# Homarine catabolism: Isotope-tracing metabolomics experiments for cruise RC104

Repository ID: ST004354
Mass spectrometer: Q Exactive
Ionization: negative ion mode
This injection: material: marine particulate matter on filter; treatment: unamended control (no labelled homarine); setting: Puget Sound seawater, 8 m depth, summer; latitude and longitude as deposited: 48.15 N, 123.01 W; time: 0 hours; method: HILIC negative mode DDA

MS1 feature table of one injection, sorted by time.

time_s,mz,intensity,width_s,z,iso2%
1205,118.0034,1.8e4,38,-,-
1205,119.0350,1.3e4,23,-,-
1206,211.2785,4.0e4,27,-,-
1206,61.0360,3.4e4,22,-,-
1206,224.9346,1.7e4,43,-,-
1206,316.9011,1.4e4,12,-,-
1208,208.9492,3.9e4,104,-,-
1208,254.9124,1.5e4,26,-,-
1208,72.9915,1.3e4,13,-,-
1209,198.9553,4.3e4,40,-,-
1209,244.9249,2.0e4,94,-,-
1209,212.0255,1.4e4,41,-,-
1210,322.9181,2.0e4,119,-,-
1210,242.9214,1.4e4,45,-,-
1212,266.9199,1.9e4,39,-,-
1212,270.0655,1.8e4,53,-,-
1212,61.0053,1.2e4,19,-,-
1213,297.3975,1.2e4,13,-,-
1214,159.0302,1.8e4,14,-,-
1214,202.9396,1.4e4,40,-,-
1215,200.0933,2.0e4,82,-,-
1215,158.0349,1.8e4,15,-,-
1215,242.4232,1.7e4,22,-,-
1215,203.0569,1.6e4,47,-,-
1215,137.0538,1.5e4,9,-,-
1215,146.0461,1.5e4,37,-,-
1215,124.0585,1.3e4,14,-,-
1215,245.9237,1.2e4,13,-,-
1217,136.9782,1.7e4,26,-,-
1217,212.1232,1.3e4,43,-,-
1217,298.9031,1.3e4,22,-,-
1217,290.9553,1.3e4,17,-,-
1218,227.0573,1.6e4,10,-,-
1218,274.9445,1.6e4,74,-,-
1219,61.0171,3.2e4,8,-,-
1221,211.9119,2.3e4,4,-,-
1221,61.0254,1.8e4,12,-,-
1221,338.8957,1.5e4,64,-,-
1221,293.1757,1.3e4,22,-,-
1222,61.0166,5.0e4,10,-,-
1222,156.9384,2.2e4,60,-,-
1222,92.9660,1.3e4,7,-,-
1222,99.9245,1.2e4,17,-,-
1223,121.0282,2.5e4,13,-,-
1223,122.0711,1.8e4,16,-,-
1223,284.2674,1.3e4,12,-,-
1224,232.9642,1.4e4,23,-,-
1224,114.0547,1.3e4,20,-,-
1224,61.0205,1.3e4,23,-,-
1224,61.0015,1.2e4,7,-,-
1226,212.0549,8.6e4,16,-,-
1227,211.2790,4.1e4,20,-,-
1227,117.0908,1.6e4,17,-,-
1227,61.0024,1.2e4,7,-,-
1228,61.1149,7.9e4,12,-,-
1228,115.0289,2.7e4,7,-,-
1228,203.0930,2.1e4,12,-,-
1228,137.0538,2.1e4,10,-,-
1228,156.0404,2.0e4,7,-,-
1228,79.0288,1.8e4,46,-,-
1228,72.9918,1.8e4,34,-,-
1228,168.0404,1.7e4,49,-,-
1228,200.0569,1.5e4,38,-,-
1228,71.0125,1.5e4,19,-,-
1228,190.0613,1.4e4,45,-,-
1228,164.0568,1.4e4,7,-,-
1228,92.0128,1.3e4,25,-,-
1229,115.0136,2.0e4,13,-,-
1229,217.0723,1.9e4,14,-,-
1229,169.0510,1.5e4,14,-,-
1229,127.0137,1.2e4,16,-,-
1231,212.1316,3.1e4,26,-,-
1231,165.0408,1.4e4,19,-,-
1231,275.4091,1.3e4,13,-,-
1232,249.9116,1.5e4,7,-,-
1232,172.0507,1.4e4,66,-,-
1232,304.8863,1.3e4,11,-,-
1232,181.0721,1.3e4,20,-,-
1234,212.0939,7.4e4,15,-,-
1234,237.1239,1.6e4,17,-,-
1234,124.0585,1.5e4,11,-,-
1235,199.0730,1.9e4,15,-,-
1235,143.0351,1.7e4,31,-,-
1235,188.0932,1.4e4,25,-,-
1235,295.8872,1.2e4,7,-,-
1235,132.0385,1.2e4,16,-,-
1236,61.0140,1.9e4,59,-,-
1236,166.9564,1.7e4,34,-,-
1238,61.0166,7.4e4,11,-,-
1238,160.9532,1.9e4,124,-,-
1238,200.9527,1.6e4,20,-,-
1238,73.0156,1.4e4,21,-,-
1239,72.0078,1.7e4,87,-,-
1239,192.0771,1.4e4,20,-,-
1239,192.9754,1.3e4,8,-,-
1239,264.9215,1.2e4,15,-,-
1239,112.9979,1.2e4,12,-,-
1240,124.0392,1.2e4,20,-,-
1242,61.1149,7.9e4,18,-,-
1242,211.2793,4.2e4,9,-,-
